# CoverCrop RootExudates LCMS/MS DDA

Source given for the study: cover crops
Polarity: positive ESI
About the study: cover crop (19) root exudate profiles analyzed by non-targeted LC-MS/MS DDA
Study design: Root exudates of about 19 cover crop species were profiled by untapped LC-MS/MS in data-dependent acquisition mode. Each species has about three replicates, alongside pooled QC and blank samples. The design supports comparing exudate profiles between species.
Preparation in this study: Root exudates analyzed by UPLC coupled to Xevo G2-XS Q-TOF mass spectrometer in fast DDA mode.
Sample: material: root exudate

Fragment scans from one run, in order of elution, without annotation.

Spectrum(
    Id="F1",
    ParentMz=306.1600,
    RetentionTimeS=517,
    ions={165.1299: 29, 172.0931: 41, 180.0813: 55, 182.1067: 31, 184.0846: 47, 192.0957: 41, 198.0952: 48, 208.1170: 100, 218.1044: 81, 219.1245: 76, 220.0799: 35, 220.1159: 99, 221.1270: 41, 230.1076: 29, 232.1216: 34, 234.1137: 31, 234.1357: 46, 264.1456: 50, 264.1556: 86, 273.1264: 35, 288.1801: 40, 289.1766: 35}
)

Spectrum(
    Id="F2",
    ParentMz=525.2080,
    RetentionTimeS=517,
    ions={93.0729: 22, 101.0619: 100, 183.0206: 17, 186.0753: 26, 214.9276: 30, 250.1813: 17, 252.1390: 20, 259.1717: 18, 301.1508: 17, 359.1608: 24, 376.2447: 19, 386.3870: 18, 405.3378: 26, 409.1866: 27, 410.1539: 16, 427.2392: 22, 451.1866: 16, 467.3368: 15, 472.1364: 17, 480.2503: 28, 481.1264: 19, 485.2912: 30}
)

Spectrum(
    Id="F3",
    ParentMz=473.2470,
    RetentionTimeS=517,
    ions={131.0597: 56, 137.0589: 51, 148.0872: 38, 150.1137: 85, 166.1204: 52, 167.1486: 56, 208.9644: 62, 231.1777: 36, 301.1217: 46, 353.2361: 38, 358.2932: 40, 359.1179: 59, 362.1785: 54, 371.1806: 52, 373.1112: 56, 375.2147: 52, 397.2324: 35, 413.2585: 100, 430.2072: 43, 437.2235: 89, 455.2819: 38, 455.3540: 71}
)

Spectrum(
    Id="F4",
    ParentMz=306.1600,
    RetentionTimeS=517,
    ions={81.0777: 16, 118.0887: 18, 133.0625: 18, 150.0394: 17, 153.0276: 19, 153.0895: 20, 186.1322: 16, 194.0986: 39, 203.0921: 18, 218.0963: 23, 220.1192: 100, 234.1433: 21, 247.1430: 22, 249.1401: 17, 250.1335: 43, 259.1322: 23, 275.0954: 21, 278.1368: 18, 288.1490: 41, 288.1910: 19, 289.1051: 28, 289.1862: 17}
)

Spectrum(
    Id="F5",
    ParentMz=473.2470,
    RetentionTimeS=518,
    ions={58.0690: 51, 98.9858: 64, 123.1216: 75, 133.0967: 56, 139.1159: 85, 195.1367: 58, 200.1360: 56, 215.1575: 58, 298.2329: 100, 344.1642: 49, 345.2538: 47, 351.1341: 80, 356.2188: 69, 373.0503: 62, 375.0527: 53, 388.1405: 64, 398.2140: 55, 413.2384: 65, 418.2619: 51, 419.2966: 58, 455.3580: 73, 463.2439: 55}
)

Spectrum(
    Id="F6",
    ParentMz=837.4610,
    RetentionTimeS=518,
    ions={200.0900: 2, 211.0961: 2, 275.1253: 2, 295.1852: 3, 346.8283: 2, 410.2616: 3, 411.0477: 8, 414.2259: 2, 457.0536: 2, 468.9076: 3, 480.9307: 3, 572.7900: 4, 588.5868: 3, 594.2605: 3, 637.0467: 2, 649.2946: 5, 667.1794: 3, 717.1381: 3, 754.9659: 3, 777.1711: 6, 827.5032: 4, 837.4567: 100}
)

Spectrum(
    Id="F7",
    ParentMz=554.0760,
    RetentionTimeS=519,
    ions={79.0553: 7, 188.9533: 7, 193.9573: 7, 250.9784: 5, 292.1129: 8, 313.2154: 5, 320.0321: 7, 323.1501: 12, 323.1724: 6, 324.1349: 4, 325.1017: 5, 325.1299: 100, 325.2049: 5, 326.1320: 9, 341.0785: 11, 354.3541: 5, 411.1640: 5, 480.3456: 5, 513.2606: 7, 513.2812: 5, 519.3770: 12, 547.2859: 5}
)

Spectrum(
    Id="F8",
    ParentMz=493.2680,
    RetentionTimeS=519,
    ions={115.0562: 46, 116.0521: 45, 153.0941: 71, 195.1302: 43, 219.9792: 43, 221.1557: 43, 266.1320: 73, 269.1352: 98, 289.1389: 61, 304.2122: 43, 315.2393: 62, 372.8983: 57, 375.1879: 54, 385.1996: 100, 407.1724: 64, 411.1266: 77, 412.5041: 70, 414.1385: 59, 429.2629: 57, 441.0967: 54, 452.2545: 46, 475.2715: 52}
)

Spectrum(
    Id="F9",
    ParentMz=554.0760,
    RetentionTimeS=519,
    ions={123.0862: 4, 127.0772: 4, 188.9519: 7, 206.1209: 4, 225.0432: 4, 234.0800: 4, 323.1416: 11, 325.1290: 100, 326.1342: 16, 326.1436: 5, 326.1641: 4, 327.1302: 4, 357.1147: 4, 365.6950: 4, 473.0495: 5, 473.9284: 5, 511.7153: 4, 513.3041: 4, 513.3321: 10, 513.3799: 5, 514.2004: 4, 536.2615: 8}
)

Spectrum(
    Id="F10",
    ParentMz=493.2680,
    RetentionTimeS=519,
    ions={116.0555: 73, 170.0965: 33, 213.1044: 35, 230.9032: 32, 245.0252: 26, 250.2169: 100, 275.9907: 27, 302.1540: 26, 311.1221: 33, 321.1735: 42, 329.1968: 32, 331.2146: 42, 340.2854: 27, 377.1039: 25, 384.1550: 28, 413.2798: 28, 419.2318: 26, 429.1482: 38, 429.2804: 26, 447.3644: 25, 475.1857: 25, 476.3191: 37}
)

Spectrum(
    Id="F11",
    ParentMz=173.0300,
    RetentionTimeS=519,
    ions={62.9881: 6, 77.0379: 48, 77.0427: 22, 91.0554: 19, 92.0421: 6, 98.1041: 23, 105.0358: 100, 106.0367: 13, 115.0533: 40, 115.0591: 14, 119.0856: 10, 127.0537: 14, 127.0617: 5, 128.0587: 12, 130.0635: 5, 131.0844: 13, 143.0839: 10, 144.0803: 11, 146.0572: 7, 158.0952: 17, 158.1079: 6, 161.8501: 7}
)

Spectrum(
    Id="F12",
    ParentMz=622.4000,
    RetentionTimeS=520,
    ions={123.0511: 29, 139.0745: 35, 152.0775: 60, 225.1093: 51, 263.1350: 38, 279.1393: 33, 298.1401: 28, 351.8116: 28, 357.1789: 31, 378.1784: 36, 385.2091: 34, 421.7112: 28, 425.1791: 29, 429.2289: 36, 434.2864: 33, 440.1594: 34, 453.1472: 31, 481.7025: 32, 512.1168: 31, 516.0226: 29, 525.2824: 31, 583.3066: 100}
)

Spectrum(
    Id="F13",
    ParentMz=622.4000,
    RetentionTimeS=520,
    ions={164.0872: 9, 225.8871: 12, 262.1439: 14, 279.0657: 9, 304.2002: 13, 331.1456: 9, 335.1602: 15, 343.7300: 12, 369.1267: 13, 397.1855: 11, 423.2154: 17, 425.1384: 9, 492.1570: 14, 495.2233: 18, 505.0324: 14, 505.2713: 16, 536.2030: 23, 540.9500: 15, 581.3462: 11, 585.3149: 9, 605.3491: 10, 622.4069: 100}
)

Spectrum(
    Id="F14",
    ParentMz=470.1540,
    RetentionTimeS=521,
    ions={105.0357: 9, 105.0691: 8, 136.0490: 6, 195.1497: 6, 217.1105: 7, 223.1032: 4, 251.0936: 10, 264.0595: 4, 297.1038: 4, 317.1913: 4, 323.1484: 11, 324.1528: 8, 325.1258: 100, 325.1378: 37, 326.1308: 23, 348.1496: 5, 352.2083: 4, 385.1154: 5, 429.2484: 8, 430.1752: 6, 430.2096: 10, 453.3279: 4}
)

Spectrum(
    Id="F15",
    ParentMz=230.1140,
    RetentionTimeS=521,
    ions={117.0685: 27, 119.0925: 37, 130.0830: 36, 132.9966: 26, 140.0499: 26, 147.1183: 32, 148.0921: 100, 148.9146: 57, 158.0985: 30, 161.0907: 26, 175.1133: 28, 188.1116: 32, 189.0643: 33, 189.0896: 30, 189.9266: 35, 198.1288: 30, 201.1445: 39, 203.0818: 48, 213.0372: 30, 215.0769: 26, 215.0855: 30, 223.0389: 51}
)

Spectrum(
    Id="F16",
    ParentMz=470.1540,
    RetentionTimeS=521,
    ions={99.0931: 3, 105.0742: 8, 188.1579: 6, 204.1708: 3, 206.1139: 3, 206.1261: 3, 241.1147: 2, 270.1613: 3, 303.1299: 4, 323.1382: 3, 323.1521: 16, 324.1456: 6, 325.1176: 35, 325.1317: 100, 326.1408: 18, 348.1447: 6, 369.0279: 6, 410.3311: 3, 414.1909: 3, 429.1820: 4, 430.7513: 3, 453.3483: 3}
)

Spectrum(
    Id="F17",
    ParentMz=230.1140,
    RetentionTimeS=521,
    ions={92.0552: 20, 105.0650: 21, 115.0508: 41, 125.0803: 37, 128.0713: 36, 134.0957: 20, 144.0936: 20, 148.0852: 95, 148.0929: 100, 156.0522: 18, 159.1189: 18, 163.0764: 24, 165.0147: 19, 168.0781: 20, 169.0489: 18, 174.0987: 25, 175.1152: 23, 187.0871: 21, 189.0596: 27, 190.0654: 23, 213.1277: 36, 215.0882: 36}
)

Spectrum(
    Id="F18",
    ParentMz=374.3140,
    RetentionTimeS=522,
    ions={58.0660: 2, 103.0615: 3, 105.0709: 32, 106.0731: 2, 109.0705: 1, 118.0469: 1, 121.0312: 1, 133.0659: 69, 134.0655: 3, 173.0509: 1, 178.1208: 2, 195.1246: 1, 223.1182: 4, 240.2712: 100, 241.2662: 7, 241.2774: 9, 255.1848: 2, 267.9980: 1, 293.1016: 2, 312.9147: 1, 333.1511: 1, 357.2970: 1}
)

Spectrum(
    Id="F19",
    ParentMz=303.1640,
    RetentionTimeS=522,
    ions={81.0188: 53, 105.0309: 58, 108.0958: 53, 112.0890: 53, 123.1148: 100, 123.1200: 49, 137.0647: 62, 149.1281: 49, 155.0860: 75, 162.1002: 45, 167.0760: 59, 170.1880: 49, 171.0867: 55, 173.0993: 47, 192.1019: 70, 195.0728: 54, 219.1341: 53, 232.1290: 47, 263.2026: 61, 286.0638: 51, 286.1792: 51, 288.0960: 91}
)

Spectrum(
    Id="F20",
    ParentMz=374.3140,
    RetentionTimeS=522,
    ions={58.0641: 2, 105.0710: 25, 133.0649: 42, 133.0749: 9, 134.0781: 4, 145.1105: 2, 178.1297: 1, 202.0420: 2, 223.1070: 2, 229.1073: 1, 240.2702: 100, 241.2726: 12, 256.8996: 2, 262.1378: 1, 273.1310: 2, 274.0275: 1, 281.1117: 1, 287.1773: 1, 291.8337: 1, 295.1324: 2, 329.2122: 2, 335.1707: 1}
)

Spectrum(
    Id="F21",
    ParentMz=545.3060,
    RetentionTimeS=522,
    ions={123.8395: 92, 139.1210: 72, 145.0999: 67, 201.0700: 100, 210.1508: 58, 222.1238: 67, 254.9685: 56, 266.1071: 67, 266.1361: 67, 305.1642: 56, 336.1633: 58, 372.2052: 56, 405.1754: 56, 405.8747: 56, 449.2488: 58, 454.1204: 67, 458.7027: 58, 463.0380: 81, 479.2192: 67, 485.2992: 58, 503.3227: 86, 529.1339: 72}
)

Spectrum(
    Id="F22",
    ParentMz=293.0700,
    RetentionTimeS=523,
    ions={91.0523: 2, 107.0865: 2, 152.0628: 2, 181.1069: 3, 200.0989: 2, 201.0514: 2, 206.0538: 3, 208.1199: 2, 221.0995: 2, 238.0957: 3, 247.0540: 2, 247.0637: 2, 249.1267: 2, 261.0699: 15, 261.0796: 5, 262.0709: 2, 262.0898: 2, 276.0970: 100, 276.1829: 2, 277.0988: 27, 277.1203: 5, 278.0714: 6}
)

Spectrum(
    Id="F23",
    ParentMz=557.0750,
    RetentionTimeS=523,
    ions={86.0120: 19, 190.9508: 38, 199.1134: 16, 261.1913: 18, 271.2183: 27, 279.0961: 29, 320.0766: 30, 323.1550: 71, 325.1227: 54, 325.1387: 100, 326.1227: 35, 326.1354: 63, 327.1480: 25, 369.1714: 17, 424.2849: 18, 465.2331: 16, 473.3443: 20, 485.7187: 18, 493.2628: 22, 515.3383: 17, 521.2932: 16, 540.2792: 21}
)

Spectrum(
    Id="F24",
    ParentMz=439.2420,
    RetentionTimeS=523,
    ions={114.0974: 51, 179.0894: 11, 210.1002: 11, 225.0581: 12, 234.2280: 15, 242.0744: 11, 253.8466: 21, 285.1909: 15, 299.1439: 21, 301.1842: 14, 311.0344: 11, 317.1376: 11, 317.1513: 22, 349.2413: 100, 350.2401: 25, 359.2382: 11, 393.2621: 15, 393.3248: 26, 399.1921: 24, 419.2478: 11, 421.3207: 11, 421.3828: 12}
)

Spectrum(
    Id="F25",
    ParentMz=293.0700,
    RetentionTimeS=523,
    ions={91.0630: 3, 137.0631: 3, 147.0884: 1, 191.0850: 2, 193.1024: 2, 200.1573: 3, 203.1099: 2, 205.0955: 2, 219.1244: 2, 222.0581: 1, 234.2048: 2, 235.0764: 3, 251.2101: 2, 260.1172: 2, 261.0754: 9, 262.0827: 7, 263.0510: 2, 275.0867: 2, 276.1003: 100, 276.2710: 2, 277.1008: 18, 279.0678: 2}
)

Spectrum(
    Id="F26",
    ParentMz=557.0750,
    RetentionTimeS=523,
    ions={99.9916: 21, 166.0869: 9, 219.9899: 11, 247.1084: 9, 247.2109: 8, 249.1149: 8, 254.2897: 10, 287.1337: 8, 297.1071: 10, 314.1634: 21, 325.1286: 100, 326.1299: 36, 326.1523: 29, 337.1201: 22, 349.9525: 8, 421.1884: 9, 445.2509: 10, 466.1131: 8, 503.2242: 21, 511.2223: 11, 516.9904: 9, 540.3243: 11}
)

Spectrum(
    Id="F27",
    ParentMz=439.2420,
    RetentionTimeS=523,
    ions={123.1149: 26, 177.0962: 43, 207.1687: 21, 211.1901: 25, 263.2137: 27, 269.0523: 57, 270.1668: 29, 283.1847: 19, 289.1387: 31, 295.1089: 27, 299.0074: 21, 299.2678: 23, 313.1783: 27, 317.1480: 33, 320.2086: 51, 323.2076: 33, 337.7916: 22, 349.2285: 100, 349.2414: 76, 398.3034: 20, 399.2615: 29, 422.2622: 41}
)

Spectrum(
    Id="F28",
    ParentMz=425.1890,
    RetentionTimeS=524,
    ions={110.0313: 10, 110.0376: 39, 123.0418: 18, 151.0794: 16, 155.0966: 14, 181.1319: 16, 210.0854: 100, 210.0968: 40, 211.0875: 11, 211.1075: 12, 225.1694: 10, 230.0203: 14, 254.1242: 9, 281.1815: 9, 295.2099: 9, 319.1941: 9, 339.1762: 15, 341.1883: 9, 343.1234: 16, 344.1401: 15, 385.1608: 23, 385.1859: 27}
)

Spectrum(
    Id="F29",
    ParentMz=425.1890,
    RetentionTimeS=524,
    ions={79.0599: 6, 91.0582: 6, 110.0291: 10, 110.0349: 42, 123.0459: 34, 124.0518: 8, 145.0633: 6, 183.1237: 5, 210.0873: 100, 211.0924: 10, 220.2056: 6, 223.1066: 8, 265.1635: 10, 275.1907: 9, 277.1704: 8, 299.1487: 7, 343.1256: 12, 343.2900: 6, 365.2955: 8, 381.3024: 6, 385.1684: 6, 407.3329: 6}
)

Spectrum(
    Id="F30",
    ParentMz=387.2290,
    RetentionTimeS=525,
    ions={119.0833: 6, 121.1003: 6, 127.1194: 5, 134.0608: 100, 149.1355: 5, 152.0768: 10, 171.1172: 5, 175.1496: 7, 201.1361: 5, 209.0221: 11, 213.1142: 5, 219.1521: 5, 224.1369: 6, 235.1646: 5, 250.1353: 5, 268.2022: 8, 269.0678: 5, 305.8943: 33, 306.1524: 6, 306.2285: 6, 347.2175: 10, 370.2450: 5}
)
